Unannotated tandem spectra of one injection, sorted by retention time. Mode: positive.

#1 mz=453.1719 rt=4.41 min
"152.0404","43"
"165.0085","35"
"168.0391","38"
"260.9892","42"
"274.9094","40"
"278.1496","36"
"285.1875","48"
"320.1311","57"
"321.0576","35"
"337.8805","35"
"338.1403","38"
"352.0976","37"
"367.1223","42"
"383.1852","38"
"383.2212","39"
"388.2550","51"
"389.1811","36"
"426.0521","45"
"450.1960","39"
"451.0956","170"
"451.2306","62"
"453.1665","1000"

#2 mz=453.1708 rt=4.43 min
"101.0614","27"
"169.0985","22"
"195.1244","26"
"221.1911","22"
"237.0996","26"
"251.1241","22"
"304.0634","22"
"331.2003","25"
"340.2147","27"
"368.4503","21"
"369.1738","29"
"384.2342","21"
"388.6902","26"
"391.2371","26"
"394.0174","24"
"425.1649","24"
"427.2851","27"
"451.0992","76"
"451.1421","34"
"451.2175","36"
"451.2595","47"
"453.1678","1000"

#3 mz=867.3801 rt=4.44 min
"313.1856","45"
"349.0936","46"
"431.0083","47"
"437.1882","209"
"438.1860","79"
"439.1936","53"
"453.1185","51"
"453.1652","1000"
"454.1690","383"
"455.1657","122"
"455.2246","110"
"456.1597","47"
"456.2250","42"
"608.8157","43"
"670.2393","45"
"729.7512","40"
"758.5035","40"
"829.9913","43"

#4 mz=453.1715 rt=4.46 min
"123.0410","19"
"150.0371","21"
"234.1028","19"
"237.8082","19"
"272.1476","18"
"280.1481","18"
"319.0885","22"
"319.1454","18"
"324.9997","20"
"339.8773","19"
"351.1458","17"
"351.1725","33"
"372.9340","18"
"376.8980","17"
"383.2047","22"
"388.2040","17"
"413.1205","24"
"450.2677","21"
"451.0946","27"
"451.2016","18"
"451.2682","26"
"453.1674","1000"

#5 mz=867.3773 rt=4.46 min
"163.0431","57"
"189.0560","68"
"236.0711","59"
"288.9441","52"
"317.9518","57"
"327.1885","51"
"332.6509","66"
"374.9007","48"
"437.1931","178"
"438.1992","48"
"450.2466","49"
"451.2312","79"
"453.0721","61"
"453.1652","1000"
"454.1712","199"
"455.1657","137"
"455.2363","52"
"577.1174","51"
"701.7551","52"
"739.6781","52"
"744.3027","48"
"849.3931","52"

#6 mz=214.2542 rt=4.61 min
"100.9815","73"
"101.0042","80"
"116.9671","70"
"119.0883","72"
"125.9837","67"
"135.0536","188"
"136.0563","72"
"142.9552","70"
"154.0990","73"
"157.0756","60"
"170.0106","77"
"170.0810","72"
"171.9915","70"
"173.1472","60"
"174.9721","72"
"177.1315","87"
"185.0979","67"
"188.0448","73"
"197.1164","57"
"212.2073","92"
"214.2543","1000"

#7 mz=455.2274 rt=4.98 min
"158.1165","90"
"175.1118","101"
"180.0449","99"
"223.0929","99"
"251.1200","99"
"253.1046","99"
"255.0557","90"
"265.1082","94"
"290.0279","94"
"309.1415","92"
"343.1842","92"
"352.8712","94"
"353.1517","99"
"359.0597","119"
"361.1445","92"
"420.1448","94"
"423.7425","130"
"425.0546","101"
"453.1173","490"
"453.1668","196"
"453.2306","222"
"455.2269","1000"

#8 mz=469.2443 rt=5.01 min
"160.9053","96"
"201.0406","82"
"242.1155","98"
"250.9749","98"
"280.0750","90"
"292.1299","84"
"292.1979","86"
"309.1274","84"
"310.9147","90"
"323.1331","94"
"339.1807","104"
"356.1803","110"
"357.1689","86"
"358.8786","90"
"366.2611","110"
"379.0279","102"
"438.2702","102"
"466.2851","129"
"467.1004","92"
"467.2303","127"
"467.2998","96"
"469.2395","1000"

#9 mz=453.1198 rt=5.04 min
"88.8698","145"
"135.0018","116"
"146.1064","84"
"183.0645","97"
"225.0920","88"
"249.9165","97"
"263.1706","99"
"266.1689","93"
"280.1515","84"
"294.9738","86"
"308.1623","93"
"325.9225","95"
"337.1017","88"
"369.2278","88"
"376.2083","84"
"377.1740","109"
"389.1576","82"
"450.2425","86"
"450.2847","99"
"451.1303","91"
"451.2652","152"
"453.1163","1000"

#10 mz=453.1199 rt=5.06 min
"115.0806","69"
"192.1060","102"
"228.1242","72"
"229.1444","69"
"232.1398","79"
"237.1078","97"
"252.8988","70"
"263.1578","69"
"266.1203","81"
"338.9534","96"
"341.1528","76"
"367.3627","70"
"375.8186","70"
"390.0770","77"
"392.0332","86"
"396.1660","74"
"414.9106","82"
"428.8504","81"
"450.2468","72"
"451.0939","79"
"451.2284","101"
"453.1146","1000"

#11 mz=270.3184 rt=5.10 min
"108.9159","837"
"109.1050","959"
"111.1163","714"
"139.1215","898"
"141.0532","1000"
"145.9551","735"
"165.1672","837"
"191.1858","837"
"209.0777","816"
"209.1583","714"
"211.2128","939"
"211.9858","837"
"224.0156","735"
"226.2224","735"
"227.0554","939"
"230.2486","878"
"230.8954","714"
"233.9479","714"
"242.0320","714"
"248.1547","816"
"251.2010","653"

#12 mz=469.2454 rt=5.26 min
"161.0894","22"
"197.1284","17"
"225.1216","19"
"237.1085","31"
"241.1057","26"
"243.1071","17"
"251.1273","29"
"255.1083","19"
"295.1477","17"
"328.2006","20"
"331.3523","26"
"351.1706","29"
"355.1724","31"
"367.8849","19"
"379.6980","18"
"386.8754","18"
"435.1085","17"
"467.1815","34"
"467.2274","57"
"467.2961","31"
"467.5498","20"
"469.2409","1000"

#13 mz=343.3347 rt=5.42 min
"91.0672","60"
"132.9859","54"
"133.9793","56"
"153.0508","77"
"158.9295","58"
"191.1086","53"
"207.0191","57"
"240.0850","53"
"257.0977","61"
"263.1222","68"
"282.2768","391"
"283.2859","155"
"284.0963","60"
"284.2909","57"
"297.0660","52"
"299.1864","66"
"303.1862","53"
"308.8965","54"
"336.2253","56"
"341.1681","95"
"341.2644","58"
"343.3324","1000"

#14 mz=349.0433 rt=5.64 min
"78.0265","69"
"113.0929","76"
"122.0584","71"
"153.0484","83"
"186.0151","1000"
"187.0163","213"
"188.0151","120"
"205.0394","68"
"215.1064","77"
"220.9369","79"
"229.0390","74"
"236.0896","74"
"247.0709","74"
"251.1326","68"
"293.1036","74"
"321.1684","72"
"345.1670","69"
"347.0262","82"
"347.0719","74"
"347.1846","167"
"347.2124","107"
"349.0394","501"

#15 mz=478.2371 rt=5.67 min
"167.0704","87"
"198.1779","102"
"226.1293","130"
"233.0462","87"
"247.1333","106"
"251.1292","98"
"263.2415","98"
"292.0514","96"
"302.8882","96"
"309.1062","102"
"339.2134","85"
"365.0733","85"
"392.8096","85"
"397.2083","98"
"406.2357","109"
"421.0383","121"
"439.2663","89"
"442.5135","109"
"461.1614","87"
"475.3305","113"
"476.3011","106"
"478.2307","1000"

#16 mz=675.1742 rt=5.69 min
"183.0645","76"
"191.1443","71"
"207.0613","98"
"265.1082","87"
"281.1017","100"
"312.1863","68"
"351.0713","65"
"361.1935","65"
"400.1253","73"
"404.8410","70"
"439.1955","76"
"447.7583","71"
"468.1633","67"
"521.0851","68"
"533.1807","89"
"562.3148","68"
"603.3283","70"
"611.7958","70"
"636.7636","65"
"649.7112","70"
"673.1998","65"
"675.1669","1000"

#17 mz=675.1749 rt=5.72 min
"119.0254","39"
"135.0758","33"
"205.1220","40"
"282.1004","31"
"309.1659","36"
"323.1510","45"
"385.0958","35"
"393.2004","31"
"410.2534","31"
"493.0497","33"
"507.2530","31"
"547.2296","35"
"558.8655","33"
"567.3195","39"
"571.3799","34"
"575.8226","33"
"584.7787","36"
"585.7658","33"
"590.7384","37"
"595.5319","40"
"623.2259","31"
"675.1699","1000"

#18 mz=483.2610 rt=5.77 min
"115.0742","18"
"159.0827","18"
"199.1516","20"
"251.1257","46"
"251.1894","18"
"255.0844","21"
"255.1217","30"
"265.1242","20"
"272.9529","21"
"282.1273","21"
"325.1533","23"
"333.0434","18"
"342.0643","19"
"365.1910","18"
"365.2259","23"
"366.2078","27"
"369.1927","26"
"416.3228","18"
"467.3697","19"
"480.2292","25"
"481.2426","53"
"483.2574","1000"

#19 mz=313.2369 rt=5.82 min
"105.0782","84"
"129.1192","65"
"136.0477","60"
"149.1313","68"
"156.1116","90"
"158.9343","63"
"171.0607","63"
"180.9510","63"
"195.1215","73"
"220.0647","98"
"226.9499","62"
"230.8947","65"
"231.0127","66"
"231.1700","65"
"232.1000","68"
"238.9049","63"
"249.1493","60"
"249.9161","63"
"271.9044","62"
"296.8701","73"
"301.2240","82"
"313.2368","1000"

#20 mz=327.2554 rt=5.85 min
"110.0487","428"
"135.1150","428"
"173.9494","348"
"214.9982","572"
"223.0897","759"
"231.0916","428"
"245.2408","438"
"252.1458","357"
"256.0035","455"
"279.2307","402"
"280.1513","428"
"285.0866","509"
"285.2758","1000"
"286.1192","419"
"286.3148","527"
"304.1989","375"
"309.2476","455"
"316.1124","366"
"318.2140","384"
"325.2054","438"
"325.2403","375"
"325.3206","527"

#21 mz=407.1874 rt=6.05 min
"132.0143","639"
"143.0835","597"
"181.0984","611"
"190.1301","695"
"195.0993","597"
"209.0398","653"
"223.0807","750"
"235.1239","625"
"239.0835","750"
"252.1299","597"
"261.1079","625"
"277.1436","639"
"292.0988","611"
"293.0929","597"
"360.8906","889"
"367.0342","611"
"369.0540","611"
"385.8622","722"
"391.2921","736"
"401.2325","833"
"405.1757","1000"
"405.2549","903"

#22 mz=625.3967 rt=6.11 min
"168.0056","60"
"183.0941","50"
"223.0973","44"
"236.1200","65"
"305.1717","51"
"309.1518","60"
"320.8543","50"
"328.9152","53"
"337.1691","53"
"360.2144","57"
"371.1642","79"
"380.2182","50"
"391.0562","50"
"410.1887","58"
"442.9490","67"
"541.2561","71"
"549.7604","54"
"555.2665","54"
"555.3184","51"
"563.2827","50"
"623.0210","46"
"625.3902","1000"

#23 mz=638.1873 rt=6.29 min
"158.9721","394"
"193.0522","532"
"248.9702","468"
"323.1472","394"
"324.1533","415"
"337.1614","681"
"343.0880","394"
"356.7512","436"
"363.1137","542"
"369.1002","394"
"399.2458","404"
"406.2638","415"
"412.1136","511"
"536.9511","553"
"539.2874","426"
"569.2910","394"
"577.1332","617"
"578.1585","394"
"615.1281","479"
"621.1704","606"
"622.1626","1000"
"623.1459","532"

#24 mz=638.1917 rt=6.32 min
"141.0885","225"
"184.0407","281"
"195.1357","219"
"199.0279","259"
"229.1203","230"
"232.1004","225"
"237.0771","202"
"241.1146","275"
"317.0583","247"
"323.1403","365"
"343.0809","270"
"345.0561","214"
"405.0975","208"
"463.2327","298"
"465.2397","230"
"497.1950","281"
"511.1109","214"
"569.2981","298"
"577.1358","242"
"609.7695","208"
"621.1612","1000"
"622.1597","882"

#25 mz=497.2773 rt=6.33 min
"149.0274","76"
"207.0993","70"
"239.9801","79"
"252.1270","83"
"255.1256","132"
"269.1436","150"
"300.0787","72"
"341.1555","96"
"351.1683","78"
"355.1630","70"
"356.1727","78"
"358.0872","76"
"361.2730","81"
"365.2008","87"
"365.2295","85"
"375.9922","81"
"413.1408","83"
"424.1153","74"
"479.8674","92"
"494.4870","72"
"495.2087","83"
"497.2715","1000"

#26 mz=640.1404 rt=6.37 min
"193.0507","422"
"223.0958","414"
"288.9239","354"
"323.1480","586"
"337.1693","371"
"338.1769","440"
"338.2574","379"
"341.1591","396"
"363.1973","405"
"397.2045","396"
"409.1776","422"
"409.2581","379"
"508.3157","379"
"569.3047","379"
"588.3167","388"
"594.7500","379"
"612.1208","362"
"621.1633","1000"
"623.1860","354"
"637.3816","354"
"638.1861","431"
"640.1381","689"

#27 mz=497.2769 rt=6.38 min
"128.9544","32"
"152.9450","34"
"155.0677","47"
"173.0373","42"
"190.1331","32"
"239.1762","38"
"242.2858","89"
"250.1526","34"
"251.0285","37"
"251.1269","64"
"252.1288","51"
"269.1383","49"
"362.9168","33"
"365.1958","166"
"368.1796","35"
"380.9679","35"
"383.2088","45"
"392.2184","36"
"471.6972","34"
"494.3026","34"
"495.5757","50"
"497.2718","1000"

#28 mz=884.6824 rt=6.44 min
"308.0480","104"
"308.2358","50"
"329.0093","49"
"355.1969","54"
"387.8828","61"
"520.3270","54"
"574.0889","55"
"578.1367","83"
"584.0812","53"
"594.2068","73"
"596.1075","1000"
"596.6100","452"
"597.1057","232"
"597.6044","119"
"598.1238","125"
"599.1096","88"
"605.1110","100"
"605.6286","156"
"605.7609","56"
"606.1161","90"
"607.1185","60"
"614.1187","50"

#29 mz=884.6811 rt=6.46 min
"206.0576","67"
"227.1238","51"
"308.0459","161"
"309.6695","58"
"317.0550","59"
"392.1822","57"
"574.6043","51"
"583.6424","54"
"595.3365","57"
"596.1070","1000"
"596.6067","522"
"597.1113","221"
"597.6183","225"
"598.1132","55"
"599.1126","89"
"605.1157","141"
"605.6133","105"
"606.1222","162"
"606.6074","51"
"626.6331","51"
"642.3397","57"
"884.6747","304"

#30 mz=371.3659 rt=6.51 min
"167.9978","166"
"176.9991","108"
"181.0637","91"
"190.0095","117"
"199.0140","347"
"201.0151","85"
"212.0271","84"
"217.0314","81"
"230.0316","97"
"264.0154","113"
"295.0451","163"
"308.0454","269"
"310.3105","676"
"311.3080","227"
"313.0462","87"
"317.0496","1000"
"321.8606","85"
"326.0529","486"
"327.0529","111"
"335.0609","661"
"354.3300","146"
"371.3640","697"

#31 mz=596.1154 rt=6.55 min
"149.0246","107"
"193.0500","63"
"385.0963","30"
"533.1086","34"
"577.1324","1000"
"578.1387","373"
"579.1404","133"
"580.1470","32"
"594.1609","47"
"596.1085","170"

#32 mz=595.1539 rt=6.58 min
"149.0229","109"
"193.0507","121"
"211.0766","43"
"213.1289","40"
"219.0681","49"
"267.1598","39"
"291.1577","42"
"317.0617","45"
"318.9961","59"
"345.1706","39"
"385.0950","40"
"465.2696","42"
"515.1663","48"
"524.6442","56"
"533.0983","42"
"577.1339","1000"
"577.9594","48"
"578.1354","213"
"579.1369","125"
"580.1461","67"
"581.3904","48"
"591.3378","50"

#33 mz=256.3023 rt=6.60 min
"97.1013","33"
"113.0589","28"
"124.1252","25"
"133.8387","26"
"140.1114","31"
"155.0690","33"
"156.0794","27"
"163.1473","29"
"171.0895","27"
"176.1219","32"
"179.1828","29"
"189.1615","27"
"191.1773","31"
"201.0998","39"
"201.1591","27"
"207.2081","28"
"231.1128","29"
"232.0245","37"
"233.0048","25"
"237.1917","26"
"245.1193","28"
"256.3001","1000"

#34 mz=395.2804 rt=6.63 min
"162.0307","65"
"210.0889","62"
"211.0564","58"
"213.1083","581"
"246.0395","60"
"273.0053","64"
"284.2978","81"
"297.1659","101"
"298.1717","68"
"317.0546","246"
"326.0576","96"
"326.2104","63"
"334.7598","62"
"343.0255","64"
"348.0794","63"
"352.0491","62"
"356.0487","74"
"364.0361","69"
"365.0369","58"
"393.2169","134"
"393.2627","130"
"395.2767","1000"

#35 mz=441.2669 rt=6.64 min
"151.1166","116"
"155.0939","105"
"163.1067","82"
"166.0943","91"
"176.0981","100"
"184.0487","96"
"195.1329","82"
"210.1235","128"
"239.0930","105"
"253.1203","102"
"259.1020","80"
"367.7098","121"
"411.0196","100"
"411.2416","93"
"439.2492","109"
"441.2652","1000"

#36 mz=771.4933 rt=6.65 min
"226.9557","62"
"292.8986","67"
"319.0815","62"
"361.1822","70"
"395.1841","65"
"397.2045","62"
"438.2325","85"
"475.1962","89"
"505.3764","62"
"526.3094","64"
"595.2112","75"
"599.1058","90"
"617.3468","75"
"639.0862","89"
"658.2163","75"
"661.0636","75"
"672.0291","75"
"750.0153","79"
"762.2746","89"
"767.3220","65"
"768.2651","74"
"771.4849","1000"

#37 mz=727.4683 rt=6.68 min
"109.1048","84"
"135.0849","96"
"151.0969","63"
"158.9720","70"
"237.0567","65"
"244.9166","68"
"335.1181","65"
"360.1197","68"
"398.1090","88"
"413.9944","75"
"419.2186","68"
"437.2030","66"
"473.1414","66"
"483.2255","68"
"503.2885","66"
"547.9882","63"
"599.1059","111"
"600.1173","63"
"643.1676","83"
"667.7888","71"
"724.3682","88"
"727.4625","1000"

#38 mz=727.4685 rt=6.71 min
"122.9836","58"
"151.1142","37"
"182.0534","37"
"195.0631","51"
"250.0801","42"
"328.1505","37"
"391.1997","37"
"395.2791","37"
"411.1326","40"
"483.2173","38"
"485.1443","40"
"515.2137","38"
"599.1264","95"
"641.3071","38"
"641.3676","38"
"643.4005","52"
"659.0285","38"
"724.5083","40"
"727.4619","1000"

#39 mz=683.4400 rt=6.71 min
"188.1540","65"
"213.1027","51"
"221.8549","52"
"273.0682","51"
"307.1953","52"
"331.1724","58"
"341.8470","61"
"347.1591","46"
"359.1986","46"
"369.1998","48"
"373.7070","55"
"375.0626","48"
"397.2402","46"
"447.2658","62"
"453.0723","49"
"463.2497","82"
"483.2129","65"
"574.3000","46"
"583.3020","60"
"677.0743","49"
"680.4551","52"
"683.4344","1000"

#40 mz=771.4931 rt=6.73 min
"97.0642","24"
"226.9525","38"
"264.1141","23"
"343.2028","24"
"361.2430","23"
"375.2463","23"
"377.2541","25"
"398.9203","24"
"416.0387","23"
"483.2483","26"
"501.9998","28"
"509.2859","23"
"633.1583","23"
"634.8873","47"
"657.9156","24"
"661.0883","29"
"684.0860","28"
"685.3552","28"
"715.8773","23"
"754.2516","23"
"767.5528","27"
"771.4866","1000"

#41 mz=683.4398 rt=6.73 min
"131.0855","44"
"177.0530","32"
"179.0182","48"
"216.1002","30"
"232.0914","31"
"236.0622","33"
"237.1098","29"
"239.0439","29"
"243.1169","59"
"295.1586","31"
"306.0941","29"
"335.1206","32"
"410.8666","29"
"430.9016","31"
"476.2254","35"
"481.2858","29"
"483.2439","33"
"548.3107","31"
"599.1261","49"
"605.1979","33"
"681.3133","30"
"683.4347","1000"

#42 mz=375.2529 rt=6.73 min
"157.0643","78"
"185.0087","86"
"193.0064","81"
"193.0531","59"
"197.9919","129"
"198.9831","65"
"231.0072","72"
"272.0022","76"
"285.1912","62"
"298.0035","70"
"302.0197","61"
"307.1955","59"
"316.0266","78"
"326.0529","59"
"326.1312","70"
"339.0506","61"
"341.0455","62"
"366.0594","64"
"373.1496","61"
"373.2366","95"
"373.2788","98"
"375.2510","1000"

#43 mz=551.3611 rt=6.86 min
"143.0718","21"
"169.0236","23"
"171.0610","24"
"185.0762","22"
"190.0754","21"
"199.0937","42"
"215.0894","21"
"221.1381","21"
"255.0842","24"
"287.1395","26"
"288.1463","21"
"295.1618","27"
"322.3535","26"
"348.2466","21"
"405.3058","22"
"411.1770","21"
"442.8109","28"
"465.2370","39"
"479.2466","29"
"549.3236","21"
"549.4926","23"
"551.3565","1000"

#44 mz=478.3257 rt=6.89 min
"199.1093","43"
"247.9758","47"
"254.1537","55"
"277.2143","62"
"279.1297","46"
"285.1338","49"
"337.2406","54"
"366.1124","51"
"374.1458","47"
"383.2086","47"
"387.1656","44"
"390.7179","46"
"403.1729","49"
"420.0916","46"
"434.2580","107"
"435.2671","68"
"446.7776","99"
"448.2735","57"
"449.2817","71"
"450.3523","83"
"476.3087","46"
"478.3217","1000"

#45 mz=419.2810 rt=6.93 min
"149.0248","33"
"155.0667","41"
"158.0201","38"
"167.0835","48"
"171.0637","70"
"193.1973","33"
"199.1010","47"
"200.1049","37"
"303.2316","34"
"319.1848","39"
"322.1323","37"
"331.1356","35"
"332.0925","40"
"366.1242","42"
"404.2729","35"
"414.9960","34"
"417.0867","36"
"417.3754","38"
"419.2766","1000"

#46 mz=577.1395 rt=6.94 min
"140.9586","68"
"149.0214","421"
"150.0290","126"
"158.9698","114"
"171.0351","91"
"193.0522","260"
"197.1195","84"
"211.0942","88"
"226.9444","126"
"255.1575","72"
"295.1005","74"
"329.1394","77"
"341.0708","137"
"375.2480","109"
"375.2904","74"
"384.8588","116"
"385.0895","82"
"386.0966","74"
"415.2474","68"
"441.8946","77"
"533.1111","109"
"577.1332","1000"

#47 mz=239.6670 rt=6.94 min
"109.0634","366"
"167.0732","388"
"191.1803","261"
"205.1193","276"
"205.1450","328"
"214.1239","843"
"217.0433","396"
"218.1237","388"
"222.1131","276"
"223.1287","358"
"225.1468","1000"
"227.1333","463"

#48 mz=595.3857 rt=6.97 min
"171.0635","63"
"193.0556","63"
"219.0710","72"
"239.1605","63"
"240.0787","65"
"242.2918","63"
"247.0957","69"
"266.9487","76"
"315.0659","77"
"329.9989","77"
"333.1992","65"
"385.0880","79"
"394.0373","70"
"394.2981","69"
"429.1386","67"
"457.8548","84"
"509.2762","87"
"526.2681","63"
"577.1270","292"
"578.1074","89"
"578.1493","132"
"595.3831","1000"

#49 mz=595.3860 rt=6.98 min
"149.0212","43"
"149.0706","49"
"199.0725","49"
"219.0738","48"
"238.1365","59"
"283.0234","44"
"321.1261","46"
"375.2479","70"
"405.3093","43"
"432.9772","57"
"452.2841","50"
"467.8054","44"
"477.1978","44"
"483.2386","48"
"483.3479","43"
"577.1361","184"
"578.1393","222"
"579.1318","61"
"579.1693","53"
"591.3226","43"
"593.2359","54"
"595.3813","1000"

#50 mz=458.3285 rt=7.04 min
"121.0641","61"
"130.0436","95"
"135.0502","65"
"139.0695","86"
"197.9816","70"
"205.1331","73"
"247.0541","174"
"258.0775","65"
"263.0498","111"
"269.1001","62"
"297.0588","65"
"299.1408","65"
"314.1830","75"
"331.9394","61"
"339.1215","69"
"367.0189","72"
"390.2769","70"
"392.1547","59"
"395.3340","61"
"417.3420","64"
"424.3935","75"
"458.3226","1000"

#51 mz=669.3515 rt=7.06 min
"153.0606","110"
"227.0858","95"
"241.1065","194"
"251.1266","314"
"310.0939","95"
"337.1565","118"
"351.1645","148"
"365.1837","258"
"366.1466","97"
"375.2467","639"
"376.2460","269"
"451.2312","168"
"466.2506","129"
"490.0929","105"
"556.2792","99"
"564.8000","99"
"616.6990","101"
"626.7535","116"
"626.8431","97"
"638.1606","97"
"665.4299","120"
"669.3463","1000"

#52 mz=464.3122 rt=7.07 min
"149.0465","150"
"191.0673","153"
"195.7812","141"
"199.0949","156"
"209.0717","163"
"210.1292","129"
"214.0509","156"
"215.0885","221"
"247.0561","129"
"248.0572","178"
"263.0650","135"
"279.1191","227"
"283.1119","147"
"321.1289","153"
"331.2005","126"
"337.2405","153"
"414.7078","169"
"419.8672","138"
"434.3247","141"
"444.1605","138"
"462.1451","144"
"464.3063","1000"

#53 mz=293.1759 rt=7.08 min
"107.9684","71"
"140.1089","73"
"158.9629","134"
"160.0277","64"
"160.1339","71"
"181.0463","68"
"187.0552","63"
"197.0251","76"
"219.0031","74"
"219.1386","76"
"233.1261","81"
"251.9340","64"
"252.2532","63"
"261.1369","63"
"268.1270","66"
"269.1057","68"
"277.2174","186"
"283.0737","64"
"289.1436","68"
"289.2248","91"
"291.1864","122"
"293.1724","1000"

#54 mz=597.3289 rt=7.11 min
"149.0243","55"
"242.7660","57"
"251.1266","136"
"255.1206","168"
"256.1258","87"
"270.3121","60"
"274.1635","56"
"283.2241","57"
"305.9087","57"
"365.1850","69"
"366.1866","91"
"369.1869","196"
"370.1940","94"
"440.1629","74"
"474.2542","60"
"478.0456","65"
"481.1272","57"
"485.1871","65"
"517.1661","60"
"578.1375","86"
"595.3724","223"
"597.3215","1000"

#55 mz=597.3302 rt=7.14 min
"226.9583","38"
"251.1253","94"
"252.1282","17"
"255.1192","59"
"255.1918","14"
"256.1228","34"
"270.3161","20"
"293.1745","29"
"341.1071","14"
"342.9659","15"
"365.1930","63"
"366.1965","16"
"367.1992","16"
"369.1869","47"
"375.2482","18"
"479.2570","27"
"515.0952","16"
"584.9990","18"
"589.8857","17"
"595.0305","14"
"595.3781","113"
"597.3233","1000"

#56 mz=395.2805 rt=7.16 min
"107.0913","37"
"120.0872","44"
"165.0364","37"
"165.0917","42"
"168.0699","40"
"168.9820","39"
"187.9955","60"
"197.0825","59"
"207.7670","40"
"213.1085","99"
"219.1357","41"
"237.1149","54"
"271.1501","39"
"286.3138","39"
"291.2286","58"
"322.6749","49"
"327.1882","40"
"333.2353","63"
"393.2291","98"
"393.2577","168"
"393.3177","46"
"395.2766","1000"

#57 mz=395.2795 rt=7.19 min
"107.9665","64"
"120.9920","55"
"166.0686","55"
"167.0691","90"
"182.0641","56"
"183.0672","51"
"197.0783","89"
"198.1079","56"
"207.1365","54"
"211.0968","85"
"219.0946","51"
"238.1153","66"
"255.1350","54"
"263.1706","51"
"271.1559","87"
"281.0817","52"
"295.1959","54"
"367.1795","56"
"393.2599","263"
"393.2967","59"
"393.6938","63"
"395.2776","1000"

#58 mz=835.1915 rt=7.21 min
"215.0363","30"
"226.9454","52"
"232.1003","32"
"375.2523","52"
"377.2744","32"
"404.1285","28"
"421.2100","28"
"430.9297","48"
"491.9099","33"
"577.7487","28"
"653.2978","28"
"699.6951","28"
"700.3744","28"
"718.1363","28"
"744.6556","28"
"752.0768","30"
"789.2650","37"
"831.4702","118"
"832.4924","71"
"833.4150","37"
"833.4737","84"
"835.1859","1000"

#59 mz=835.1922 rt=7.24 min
"167.0677","11"
"277.0882","10"
"375.2503","15"
"385.3152","13"
"386.0969","14"
"412.0569","11"
"426.0752","19"
"434.0714","13"
"436.0849","11"
"583.7487","10"
"618.3259","11"
"629.3568","10"
"683.3183","12"
"693.6848","14"
"697.2698","16"
"814.1808","13"
"814.2175","10"
"831.4763","17"
"832.1889","13"
"832.6794","16"
"833.1845","16"
"835.1840","1000"

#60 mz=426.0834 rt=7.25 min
"99.0824","622"
"107.9706","549"
"156.0246","549"
"181.1279","634"
"184.0567","537"
"185.0449","610"
"189.9875","537"
"199.0052","597"
"207.1736","622"
"268.9686","622"
"277.1843","1000"
"309.2251","622"
"359.0856","512"
"383.0057","670"
"394.1281","646"
"398.0377","597"
"419.1902","597"
"423.1891","561"
"423.2318","914"
"423.4222","817"
"424.2682","1000"
"424.3161","573"

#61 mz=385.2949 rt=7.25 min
"107.9665","70"
"139.0743","78"
"154.0618","82"
"155.0491","80"
"167.0639","84"
"183.0643","112"
"197.0698","80"
"201.1646","92"
"221.0816","86"
"224.1343","116"
"232.1002","90"
"269.1036","78"
"270.3053","70"
"298.1164","80"
"325.3333","74"
"346.6547","72"
"348.1831","84"
"366.3749","74"
"383.2746","195"
"385.2919","1000"

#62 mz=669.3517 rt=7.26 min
"197.0756","57"
"223.0983","71"
"237.1106","113"
"238.1080","87"
"241.1075","152"
"269.1353","64"
"323.1461","130"
"337.1645","196"
"338.1608","103"
"341.1555","61"
"355.1727","103"
"356.1750","62"
"437.2096","136"
"438.2234","62"
"441.2154","111"
"451.2275","116"
"452.2297","68"
"455.2285","66"
"456.2310","55"
"538.2712","57"
"552.2824","84"
"669.3463","1000"

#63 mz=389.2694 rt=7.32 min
"111.0448","46"
"149.0235","53"
"157.0631","61"
"209.0802","57"
"212.9777","49"
"215.1442","49"
"224.0122","46"
"255.2017","49"
"279.1960","38"
"287.1098","49"
"308.8648","44"
"309.2031","42"
"358.6672","49"
"370.2137","48"
"389.2659","1000"

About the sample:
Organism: Cyanobacteria
Acquired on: maXis
Preparation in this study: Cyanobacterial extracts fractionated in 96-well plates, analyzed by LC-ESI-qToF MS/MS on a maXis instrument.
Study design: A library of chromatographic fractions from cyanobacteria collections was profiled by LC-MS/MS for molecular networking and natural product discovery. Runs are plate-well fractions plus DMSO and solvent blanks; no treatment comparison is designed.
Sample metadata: method: LC-ESI-qToF MS/MS, maXis
Dataset: Cyanobacteria
Accession: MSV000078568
